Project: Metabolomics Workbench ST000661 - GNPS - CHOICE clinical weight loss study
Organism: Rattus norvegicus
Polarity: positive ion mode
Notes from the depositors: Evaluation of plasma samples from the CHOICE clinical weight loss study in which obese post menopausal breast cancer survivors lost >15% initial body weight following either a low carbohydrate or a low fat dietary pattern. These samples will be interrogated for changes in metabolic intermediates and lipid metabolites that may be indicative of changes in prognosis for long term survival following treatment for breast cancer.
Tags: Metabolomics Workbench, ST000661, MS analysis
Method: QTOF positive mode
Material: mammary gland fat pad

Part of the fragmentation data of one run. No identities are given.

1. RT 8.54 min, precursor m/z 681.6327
No.	Ion m/z	Intensity
1	263.238	7
2	264.241	5
3	383.318	46
4	384.321	56
5	407.317	56
6	408.322	79
7	575.505	16
8	576.509	100
9	604.538	4

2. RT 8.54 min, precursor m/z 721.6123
No.	Ion m/z	Intensity
1	59.065	16
2	59.075	3
3	184.075	7
4	185.073	3
5	262.262	2
6	321.222	3
7	422.351	2
8	465.361	3
9	493.380	3
10	493.404	1
11	507.427	1
12	548.476	2
13	549.483	9
14	580.529	2
15	580.557	6
16	605.548	4
17	661.525	2
18	721.608	100

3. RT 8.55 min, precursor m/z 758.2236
No.	Ion m/z	Intensity
1	147.066	3
2	207.033	2
3	221.085	5
4	267.000	2
5	281.052	22
6	295.108	1
7	326.967	3
8	341.019	12
9	355.070	6
10	400.985	1
11	415.037	7
12	429.090	11
13	503.112	15
14	741.194	1
15	758.224	100

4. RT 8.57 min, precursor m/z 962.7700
No.	Ion m/z	Intensity
1	337.274	2
2	339.290	3
3	491.374	14
4	493.390	13
5	503.373	7
6	505.389	6
7	517.390	3
8	537.380	3
9	539.395	3
10	551.394	3
11	553.409	3
12	575.503	3
13	577.519	13
14	601.520	31
15	836.658	3
16	893.727	2
17	959.718	2
18	962.766	100

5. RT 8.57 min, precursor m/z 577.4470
No.	Ion m/z	Intensity
1	239.241	2
2	265.254	2
3	275.203	2
4	293.213	34
5	355.071	4
6	559.441	2
7	575.637	1
8	577.450	100

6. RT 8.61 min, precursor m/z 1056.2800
No.	Ion m/z	Intensity
1	223.065	1
2	267.000	3
3	281.052	7
4	297.084	2
5	341.019	9
6	355.071	24
7	371.103	26
8	415.038	1
9	429.090	14
10	445.120	17
11	503.108	2
12	519.140	3
13	1056.280	100

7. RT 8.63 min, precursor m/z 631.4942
No.	Ion m/z	Intensity
1	250.253	3
2	251.258	3
3	262.255	42
4	263.257	31
5	280.264	6
6	281.268	4
7	293.213	19
8	601.614	4
9	613.614	14
10	631.495	100

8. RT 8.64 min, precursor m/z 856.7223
No.	Ion m/z	Intensity
1	184.074	7
2	264.269	7
3	292.302	3
4	547.480	2
5	557.421	2
6	559.437	5
7	599.506	4
8	601.524	4
9	611.468	3
10	613.488	3
11	646.649	3
12	658.651	17
13	660.675	2
14	676.665	19
15	715.661	3
16	838.717	46
17	839.683	11
18	856.717	100

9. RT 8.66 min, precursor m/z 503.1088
No.	Ion m/z	Intensity
1	147.070	21
2	149.060	7
3	265.016	9
4	265.028	5
5	281.051	100
6	503.105	23

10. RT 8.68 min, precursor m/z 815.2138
No.	Ion m/z	Intensity
1	184.075	79
2	221.082	15
3	277.212	15
4	281.053	13
5	341.018	18
6	355.071	100
7	415.045	31
8	427.010	28
9	503.110	15
10	521.460	45
11	533.417	43
12	534.421	25
13	603.022	34
14	603.069	19
15	615.520	54
16	621.035	37
17	796.662	17
18	815.214	62

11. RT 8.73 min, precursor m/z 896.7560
No.	Ion m/z	Intensity
1	277.217	1
2	313.275	1
3	467.375	6
4	505.390	2
5	506.399	1
6	551.504	16
7	589.484	13
8	601.515	1
9	602.520	2
10	605.479	3
11	613.486	1
12	614.487	4
13	615.490	4
14	616.497	4
15	721.598	4
16	845.720	4
17	878.727	10
18	896.747	100

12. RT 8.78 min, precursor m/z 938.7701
No.	Ion m/z	Intensity
1	313.274	3
2	339.290	3
3	437.363	2
4	463.378	2
5	467.374	13
6	479.374	6
7	493.390	15
8	505.390	10
9	513.380	3
10	519.407	3
11	527.395	3
12	531.404	2
13	539.395	5
14	553.410	3
15	565.409	2
16	577.520	34
17	812.663	2
18	938.766	100

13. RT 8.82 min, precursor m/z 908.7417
No.	Ion m/z	Intensity
1	493.381	9
2	577.521	26
3	578.524	42
4	579.528	43
5	589.482	16
6	590.487	38
7	591.493	37
8	599.503	14
9	611.469	22
10	615.503	16
11	616.505	48
12	617.507	62
13	748.622	18
14	749.626	37
15	855.741	20
16	873.751	100
17	890.711	14
18	891.717	43

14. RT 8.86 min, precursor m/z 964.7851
No.	Ion m/z	Intensity
1	339.291	3
2	463.380	2
3	491.373	3
4	493.390	18
5	495.405	2
6	503.373	3
7	505.390	4
8	507.405	3
9	519.405	3
10	539.395	5
11	553.410	4
12	565.410	2
13	577.520	3
14	579.535	3
15	603.536	26
16	838.680	2
17	961.726	2
18	964.783	100

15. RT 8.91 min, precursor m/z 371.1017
No.	Ion m/z	Intensity
1	73.049	22
2	116.969	27
3	195.037	46
4	250.968	14
5	265.019	5
6	267.000	69
7	268.951	6
8	281.052	12
9	285.010	4
10	310.997	6
11	329.010	13
12	353.046	5
13	355.072	100
14	371.103	38

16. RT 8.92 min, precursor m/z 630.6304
No.	Ion m/z	Intensity
1	133.109	5
2	229.195	4
3	262.255	18
4	264.268	37
5	275.200	6
6	276.210	5
7	276.227	4
8	277.216	7
9	293.212	15
10	294.218	9
11	338.286	6
12	350.244	8
13	600.633	6
14	612.477	25
15	612.608	8
16	612.632	4
17	628.471	5
18	630.623	100

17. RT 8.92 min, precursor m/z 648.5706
No.	Ion m/z	Intensity
1	252.271	23
2	262.256	5
3	264.271	100
4	280.265	17
5	282.282	30
6	298.272	9
7	368.393	11
8	392.294	4
9	392.393	6
10	612.620	6
11	614.615	7
12	614.648	4
13	630.515	8
14	630.625	38

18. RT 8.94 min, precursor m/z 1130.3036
No.	Ion m/z	Intensity
1	267.000	3
2	281.052	5
3	297.083	1
4	341.019	7
5	355.071	18
6	371.103	20
7	415.037	1
8	429.090	12
9	445.121	14
10	503.110	3
11	519.141	3
12	1130.299	100

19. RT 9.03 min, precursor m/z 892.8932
No.	Ion m/z	Intensity
1	261.222	8
2	277.217	15
3	559.474	15
4	563.506	100
5	575.470	48
6	577.514	7
7	585.490	7
8	589.483	19
9	599.506	18
10	601.483	20
11	605.480	9
12	615.500	53
13	619.499	10
14	839.714	19
15	841.730	56
16	857.732	61
17	874.752	18
18	875.754	7

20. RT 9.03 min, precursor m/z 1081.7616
No.	Ion m/z	Intensity
1	116.968	4
2	195.037	82
3	559.473	3
4	563.497	22
5	575.478	4
6	599.500	5
7	615.499	12
8	892.723	11
9	1063.764	13
10	1081.771	100

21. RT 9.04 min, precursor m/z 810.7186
No.	Ion m/z	Intensity
1	184.073	74
2	463.380	13
3	489.395	77
4	491.408	15
5	495.444	30
6	513.396	17
7	523.473	41
8	537.453	100
9	551.508	10
10	565.484	71
11	577.522	33
12	593.514	30
13	599.507	12
14	604.538	8
15	605.544	11
16	623.507	17
17	793.638	17
18	793.685	15

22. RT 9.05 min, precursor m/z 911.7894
No.	Ion m/z	Intensity
1	277.218	10
2	590.488	7
3	597.489	4
4	598.496	4
5	599.505	15
6	600.508	29
7	601.520	7
8	602.524	7
9	612.477	6
10	613.484	32
11	614.487	66
12	615.497	7
13	616.503	8
14	629.479	5
15	795.612	10
16	876.724	12
17	893.724	21
18	894.730	100

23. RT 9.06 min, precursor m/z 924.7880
No.	Ion m/z	Intensity
1	277.218	2
2	467.375	3
3	495.409	3
4	505.387	1
5	533.419	1
6	577.523	1
7	579.536	18
8	589.484	11
9	605.478	2
10	617.516	9
11	633.510	2
12	749.631	6
13	836.648	4
14	873.757	5
15	906.736	4
16	907.725	1
17	921.827	1
18	924.784	100

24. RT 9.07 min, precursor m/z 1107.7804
No.	Ion m/z	Intensity
1	116.969	8
2	195.037	94
3	811.635	7
4	1089.769	14
5	1107.777	100

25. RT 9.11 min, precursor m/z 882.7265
No.	Ion m/z	Intensity
1	261.221	12
2	277.217	13
3	278.220	12
4	551.504	24
5	552.508	60
6	553.511	61
7	573.486	13
8	574.492	27
9	575.496	32
10	589.484	24
11	590.488	82
12	591.492	100
13	599.501	7
14	600.506	8
15	829.722	22
16	831.737	49
17	847.733	49
18	864.757	28

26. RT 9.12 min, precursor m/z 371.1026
No.	Ion m/z	Intensity
1	73.050	17
2	116.969	19
3	195.036	32
4	250.969	14
5	265.021	6
6	267.000	74
7	281.052	13
8	285.012	5
9	329.009	9
10	355.071	100
11	371.101	40

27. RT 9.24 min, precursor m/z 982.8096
No.	Ion m/z	Intensity
1	329.252	2
2	339.291	3
3	601.520	23
4	603.536	4
5	615.499	2
6	633.512	2
7	649.526	6
8	651.536	6
9	653.550	4
10	665.514	11
11	667.532	6
12	681.509	2
13	847.689	2
14	929.758	9
15	931.778	18
16	947.767	14
17	964.796	7
18	982.808	100

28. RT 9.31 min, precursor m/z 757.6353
No.	Ion m/z	Intensity
1	262.254	100
2	263.257	51
3	264.268	42
4	265.272	22
5	280.263	7
6	339.291	7
7	399.327	8
8	401.343	7
9	473.363	35
10	475.381	8
11	491.379	5
12	500.486	38
13	501.487	73
14	502.500	16
15	503.501	27
16	739.625	26
17	755.263	6
18	757.625	55

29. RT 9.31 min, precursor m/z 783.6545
No.	Ion m/z	Intensity
1	184.073	21
2	185.077	2
3	262.253	2
4	263.260	2
5	264.267	1
6	337.278	2
7	339.294	1
8	391.329	1
9	425.332	1
10	427.347	2
11	473.367	4
12	501.397	5
13	501.481	1
14	577.512	1
15	580.543	3
16	699.580	1
17	765.643	6
18	783.649	100

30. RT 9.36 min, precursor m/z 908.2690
No.	Ion m/z	Intensity
1	575.501	36
2	577.516	100
3	578.519	17
4	591.497	38
5	601.519	55
6	604.536	14
7	617.511	41
8	625.527	12
9	634.514	12
10	731.613	12
11	855.748	15
12	856.743	18
13	857.753	29
14	857.781	13
15	872.747	15
16	872.785	10
17	873.764	21
18	908.255	58

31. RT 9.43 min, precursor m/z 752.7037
No.	Ion m/z	Intensity
1	361.275	48
2	392.294	30
3	439.381	33
4	453.394	51
5	454.399	100
6	455.401	81
7	467.412	30
8	478.398	57
9	479.402	59
10	492.412	37
11	493.418	40
12	495.439	36
13	523.474	29
14	562.491	32
15	563.494	65
16	576.508	39
17	577.512	74
18	591.527	26

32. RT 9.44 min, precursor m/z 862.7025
No.	Ion m/z	Intensity
1	277.218	9
2	547.471	7
3	549.489	56
4	551.505	23
5	563.467	31
6	565.483	9
7	571.474	8
8	575.504	46
9	577.520	20
10	589.485	100
11	591.498	18
12	603.537	12
13	617.514	37
14	827.712	16
15	845.725	76

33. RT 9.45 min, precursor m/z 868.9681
No.	Ion m/z	Intensity
1	549.488	12
2	550.492	25
3	551.500	50
4	552.507	12
5	553.512	12
6	573.488	4
7	574.491	8
8	575.504	12
9	576.507	36
10	577.516	100
11	578.524	69
12	579.527	88
13	593.504	5
14	594.511	10
15	595.519	11
16	833.755	31
17	851.764	31

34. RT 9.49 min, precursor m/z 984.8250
No.	Ion m/z	Intensity
1	329.248	2
2	339.286	2
3	603.534	23
4	604.538	2
5	605.550	3
6	649.519	4
7	651.534	6
8	653.549	2
9	665.515	3
10	667.534	8
11	669.548	3
12	785.629	4
13	849.711	2
14	931.774	6
15	933.790	16
16	949.788	13
17	966.803	3
18	984.823	100

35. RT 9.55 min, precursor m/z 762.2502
No.	Ion m/z	Intensity
1	184.073	9
2	264.271	100
3	265.274	9
4	265.291	5
5	266.274	4
6	280.264	8
7	282.276	6
8	465.402	7
9	491.413	9
10	502.499	24
11	504.499	4
12	504.512	6
13	575.504	8
14	577.522	5

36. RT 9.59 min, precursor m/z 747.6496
No.	Ion m/z	Intensity
1	184.075	5
2	189.166	3
3	313.277	4
4	463.382	2
5	467.408	18
6	467.426	7
7	491.379	3
8	491.412	14
9	537.484	4
10	547.475	5
11	575.505	20
12	577.515	4
13	603.540	7
14	606.552	4
15	606.569	2
16	729.610	3
17	729.649	12
18	747.646	100

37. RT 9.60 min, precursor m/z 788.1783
No.	Ion m/z	Intensity
1	184.076	65
2	264.271	100
3	265.273	87
4	266.276	50
5	267.282	10
6	491.412	20
7	493.432	26
8	502.487	30
9	503.508	23
10	504.506	48
11	603.531	16

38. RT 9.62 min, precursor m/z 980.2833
No.	Ion m/z	Intensity
1	221.085	4
2	267.000	2
3	279.239	2
4	281.051	10
5	295.103	2
6	341.020	6
7	355.067	5
8	355.084	2
9	369.130	2
10	415.037	3
11	429.087	12
12	503.108	15
13	601.521	9
14	603.537	21
15	615.502	10
16	617.515	28
17	619.533	7
18	980.280	100

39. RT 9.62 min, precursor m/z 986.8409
No.	Ion m/z	Intensity
1	603.533	3
2	605.555	5
3	606.552	4
4	607.559	4
5	613.489	5
6	629.472	4
7	655.574	3
8	657.585	11
9	659.604	4
10	669.544	4
11	671.565	5
12	687.556	3
13	933.770	3
14	933.794	6
15	935.809	21
16	951.803	11
17	968.840	6
18	986.838	100

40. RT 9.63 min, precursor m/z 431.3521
No.	Ion m/z	Intensity
1	116.970	27
2	165.092	7
3	166.096	8
4	195.037	75
5	237.084	100

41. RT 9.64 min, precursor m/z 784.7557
No.	Ion m/z	Intensity
1	184.073	2
2	262.254	8
3	264.269	28
4	280.264	2
5	500.480	3
6	502.499	20
7	528.515	3
8	784.755	100

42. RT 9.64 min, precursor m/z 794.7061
No.	Ion m/z	Intensity
1	184.073	7
2	492.415	10
3	493.417	16
4	494.424	17
5	495.431	24
6	496.436	12
7	497.443	10
8	519.432	10
9	520.434	5
10	547.464	5
11	577.503	12
12	578.513	5
13	603.524	10
14	604.530	12
15	605.540	12
16	653.553	7
17	777.682	5
18	794.707	100

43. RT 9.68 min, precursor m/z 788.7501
No.	Ion m/z	Intensity
1	184.074	42
2	263.236	4
3	479.409	8
4	481.424	27
5	491.412	23
6	505.428	17
7	506.489	4
8	519.438	19
9	522.533	4
10	533.450	4
11	561.487	16
12	573.470	5
13	575.505	23
14	589.511	7
15	599.509	10
16	603.537	16
17	771.646	7
18	788.751	100

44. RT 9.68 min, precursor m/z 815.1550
No.	Ion m/z	Intensity
1	184.075	21
2	427.017	48
3	467.405	50
4	467.422	20
5	493.426	29
6	517.433	20
7	519.442	70
8	525.467	33
9	541.427	18
10	545.465	18
11	575.502	38
12	599.504	100
13	601.517	30
14	603.034	72
15	621.044	55
16	797.042	20
17	799.686	70
18	799.721	24

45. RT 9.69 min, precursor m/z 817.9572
No.	Ion m/z	Intensity
1	263.238	9
2	517.427	19
3	518.430	32
4	519.441	78
5	520.444	91
6	521.454	15
7	522.462	23
8	546.461	11
9	547.474	6
10	548.477	13
11	572.477	16
12	574.492	11
13	599.504	53
14	600.508	100
15	601.522	12
16	602.522	32
17	782.676	11
18	800.685	53

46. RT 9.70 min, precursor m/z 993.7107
No.	Ion m/z	Intensity
1	116.970	10
2	195.037	97
3	629.555	12
4	905.729	16
5	946.754	6
6	975.804	8
7	975.844	4
8	976.797	9
9	990.510	4
10	993.723	100

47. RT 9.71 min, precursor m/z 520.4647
No.	Ion m/z	Intensity
1	147.067	18
2	148.069	6
3	149.052	5
4	221.090	8
5	264.269	16
6	265.018	10
7	266.020	10
8	266.999	6
9	281.053	76
10	282.054	100
11	300.065	8
12	325.985	9
13	326.971	26
14	327.970	30
15	342.022	24
16	415.035	5
17	416.042	34
18	504.108	61

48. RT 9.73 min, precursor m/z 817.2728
No.	Ion m/z	Intensity
1	263.237	5
2	467.410	7
3	517.426	28
4	519.443	100
5	520.445	6
6	521.457	28
7	543.442	26
8	545.458	8
9	547.472	12
10	571.472	12
11	573.488	8
12	575.505	35
13	599.503	59
14	601.519	29
15	627.536	9
16	781.679	6
17	799.680	46
18	800.680	6

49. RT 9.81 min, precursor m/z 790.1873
No.	Ion m/z	Intensity
1	184.074	13
2	264.264	20
3	265.267	39
4	266.279	11
5	495.447	22
6	504.504	7
7	519.435	29
8	533.563	7
9	575.526	8
10	605.566	16
11	771.645	100
12	771.683	9

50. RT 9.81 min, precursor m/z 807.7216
No.	Ion m/z	Intensity
1	123.118	6
2	183.174	12
3	211.206	9
4	239.238	10
5	245.228	6
6	263.239	16
7	265.251	12
8	313.273	9
9	491.409	13
10	493.424	71
11	495.439	89
12	519.439	91
13	521.454	51
14	547.471	83
15	549.487	28
16	575.502	100
17	603.533	76
18	807.715	54

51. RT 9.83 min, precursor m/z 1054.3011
No.	Ion m/z	Intensity
1	147.067	1
2	207.033	2
3	221.085	5
4	266.998	2
5	281.053	10
6	295.102	2
7	341.019	5
8	355.072	19
9	369.124	1
10	400.988	1
11	415.038	3
12	429.091	11
13	503.107	8
14	577.130	2
15	873.713	3
16	1037.267	2
17	1037.291	2
18	1054.300	100

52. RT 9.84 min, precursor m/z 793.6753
No.	Ion m/z	Intensity
1	263.238	7
2	491.411	8
3	492.414	13
4	493.426	18
5	494.430	28
6	495.442	60
7	496.445	81
8	519.442	56
9	520.445	85
10	522.460	8
11	547.474	24
12	548.477	49
13	575.505	47
14	576.508	100
15	578.523	6
16	603.536	11
17	604.539	34
18	776.687	6

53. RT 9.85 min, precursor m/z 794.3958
No.	Ion m/z	Intensity
1	492.414	12
2	493.426	15
3	494.430	27
4	495.441	55
5	496.445	87
6	497.450	18
7	519.443	46
8	520.445	90
9	521.449	24
10	547.472	19
11	548.478	44
12	549.482	11
13	575.505	36
14	576.509	100
15	577.511	27
16	603.534	8
17	604.538	30
18	605.541	7

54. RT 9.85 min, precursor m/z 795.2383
No.	Ion m/z	Intensity
1	492.414	9
2	493.420	15
3	494.430	19
4	495.438	48
5	496.444	77
6	497.449	71
7	519.442	21
8	520.445	73
9	521.448	81
10	523.460	5
11	547.474	8
12	548.476	28
13	549.480	37
14	575.505	17
15	576.508	65
16	577.511	100
17	604.536	14
18	605.543	24

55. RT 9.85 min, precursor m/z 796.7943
No.	Ion m/z	Intensity
1	495.429	35
2	496.444	49
3	497.448	85
4	498.452	91
5	499.454	47
6	520.444	27
7	521.446	78
8	522.451	97
9	523.453	57
10	549.476	20
11	550.483	36
12	551.486	26
13	577.511	64
14	578.515	100
15	579.518	87
16	606.544	25
17	607.552	26
18	655.564	32

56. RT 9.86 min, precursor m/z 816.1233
No.	Ion m/z	Intensity
1	86.097	5
2	184.074	58
3	262.249	9
4	263.256	11
5	264.271	7
6	265.268	10
7	266.277	7
8	355.075	11
9	356.075	21
10	495.439	8
11	504.114	8
12	517.433	20
13	531.533	6
14	532.529	14
15	533.531	12
16	541.413	8
17	603.540	4
18	797.666	100

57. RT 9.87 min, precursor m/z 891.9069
No.	Ion m/z	Intensity
1	575.508	11
2	576.510	29
3	577.520	54
4	578.524	84
5	579.533	19
6	580.534	17
7	591.501	23
8	592.509	42
9	594.522	14
10	601.528	12
11	603.531	20
12	604.538	33
13	611.468	13
14	617.512	39
15	618.519	100
16	873.715	12
17	873.863	11
18	874.753	87

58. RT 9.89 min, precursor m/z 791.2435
No.	Ion m/z	Intensity
1	135.116	13
2	184.078	20
3	481.418	47
4	491.415	8
5	493.435	100
6	495.450	64
7	519.443	25
8	605.530	9

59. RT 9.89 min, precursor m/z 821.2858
No.	Ion m/z	Intensity
1	519.443	24
2	520.446	74
3	521.452	99
4	522.461	95
5	523.465	98
6	545.464	7
7	546.461	24
8	547.466	32
9	548.478	24
10	549.480	26
11	574.493	21
12	575.498	35
13	576.508	21
14	577.511	23
15	601.521	13
16	602.526	63
17	603.527	100
18	803.703	22

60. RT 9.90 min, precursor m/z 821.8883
No.	Ion m/z	Intensity
1	520.446	39
2	521.450	78
3	522.457	100
4	523.464	90
5	524.467	65
6	547.465	26
7	548.471	33
8	549.478	27
9	550.483	21
10	574.492	13
11	575.496	29
12	576.501	35
13	577.510	20
14	578.513	21
15	602.524	28
16	603.527	67
17	604.530	80
18	804.710	32

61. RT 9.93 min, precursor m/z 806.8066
No.	Ion m/z	Intensity
1	263.238	5
2	507.443	48
3	509.458	100
4	519.443	23
5	521.458	15
6	533.458	40
7	535.473	22
8	547.474	81
9	549.491	5
10	561.490	77
11	563.505	10
12	575.506	41
13	589.521	32
14	603.537	16
15	789.700	5

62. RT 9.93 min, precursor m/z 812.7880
No.	Ion m/z	Intensity
1	184.074	6
2	262.254	21
3	264.271	7
4	507.443	5
5	509.456	10
6	519.440	2
7	530.533	3
8	533.456	5
9	535.471	3
10	547.472	10
11	556.549	5
12	561.495	10
13	575.504	5
14	584.575	3
15	589.521	3
16	612.611	14
17	627.540	10
18	812.787	100

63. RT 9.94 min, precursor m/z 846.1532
No.	Ion m/z	Intensity
1	263.238	4
2	545.458	5
3	546.461	9
4	547.473	61
5	548.476	100
6	550.492	6
7	572.477	5
8	573.488	5
9	574.492	11
10	576.508	5
11	599.505	30
12	600.508	72
13	602.523	7
14	828.717	31

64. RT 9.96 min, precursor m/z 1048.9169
No.	Ion m/z	Intensity
1	116.970	1
2	195.037	16
3	196.041	2
4	252.270	1
5	264.270	7
6	384.385	1
7	602.586	2
8	618.621	2
9	620.604	1
10	630.619	16
11	632.635	3
12	648.630	6
13	1045.592	1
14	1048.915	100

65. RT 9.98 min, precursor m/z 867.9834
No.	Ion m/z	Intensity
1	262.253	32
2	263.262	79
3	264.255	21
4	551.498	13
5	552.519	22
6	575.498	16
7	584.576	16
8	585.594	15
9	586.582	52
10	587.569	26
11	593.522	13
12	594.519	30
13	599.466	10
14	611.471	22
15	767.614	15
16	832.731	12
17	849.689	100
18	850.772	47

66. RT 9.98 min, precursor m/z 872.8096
No.	Ion m/z	Intensity
1	572.475	9
2	573.486	39
3	574.491	94
4	575.495	100
5	576.507	20
6	577.510	22
7	597.489	4
8	598.492	16
9	599.499	34
10	600.507	53
11	601.510	65
12	602.521	7
13	603.524	9
14	837.723	8
15	855.735	68
16	869.985	5

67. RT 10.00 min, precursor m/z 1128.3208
No.	Ion m/z	Intensity
1	207.033	2
2	221.085	5
3	266.999	1
4	281.052	6
5	295.104	3
6	341.019	4
7	355.071	16
8	369.123	1
9	400.984	1
10	415.038	2
11	429.091	17
12	503.108	6
13	577.125	1
14	651.147	1
15	1095.263	1
16	1111.295	4
17	1124.753	1
18	1128.317	100

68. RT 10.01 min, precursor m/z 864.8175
No.	Ion m/z	Intensity
1	262.254	25
2	264.270	1
3	364.359	1
4	549.482	1
5	551.499	2
6	577.522	17
7	584.475	3
8	584.579	19
9	599.501	1
10	605.551	14
11	608.587	1
12	610.594	2
13	622.489	2
14	847.746	1
15	853.740	3
16	864.818	100

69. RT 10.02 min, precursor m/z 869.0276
No.	Ion m/z	Intensity
1	293.227	6
2	311.239	12
3	313.275	7
4	521.458	8
5	523.473	100
6	547.474	10
7	551.508	11
8	571.474	6
9	595.473	31
10	599.497	5
11	623.501	32
12	851.715	22
13	864.720	4

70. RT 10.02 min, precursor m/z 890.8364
No.	Ion m/z	Intensity
1	262.255	15
2	264.270	2
3	521.451	1
4	575.503	5
5	577.514	2
6	577.531	1
7	591.509	2
8	603.539	6
9	608.589	3
10	610.595	18
11	612.616	1
12	617.523	3
13	634.638	1
14	855.748	1
15	872.807	1
16	875.687	1
17	875.719	2
18	890.834	100

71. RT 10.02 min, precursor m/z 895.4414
No.	Ion m/z	Intensity
1	547.474	24
2	548.466	8
3	549.490	45
4	550.487	15
5	550.512	10
6	573.484	10
7	575.500	13
8	577.513	9
9	595.478	7
10	597.487	10
11	599.504	100
12	621.487	18
13	622.492	13
14	623.505	17
15	624.500	10
16	877.725	7
17	878.735	10
18	879.747	35

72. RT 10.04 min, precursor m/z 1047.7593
No.	Ion m/z	Intensity
1	116.969	9
2	195.036	100
3	597.508	5
4	599.506	46
5	599.528	18
6	623.516	11
7	625.517	12
8	649.520	49
9	649.557	9
10	901.755	15

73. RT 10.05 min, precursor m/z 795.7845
No.	Ion m/z	Intensity
1	493.426	6
2	494.430	11
3	495.442	51
4	496.446	72
5	521.458	64
6	522.462	100
7	523.472	15
8	524.477	28
9	549.489	33
10	550.493	68
11	551.504	4
12	552.508	9
13	577.520	38
14	578.524	90
15	606.555	13
16	778.701	4
17	793.198	4

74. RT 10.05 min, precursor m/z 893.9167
No.	Ion m/z	Intensity
1	339.292	12
2	543.484	11
3	547.492	13
4	550.495	12
5	577.520	13
6	578.522	24
7	592.496	13
8	597.491	27
9	599.498	34
10	601.520	18
11	602.518	19
12	606.561	24
13	611.460	45
14	613.493	22
15	861.735	19
16	875.744	12
17	876.727	12
18	879.747	100
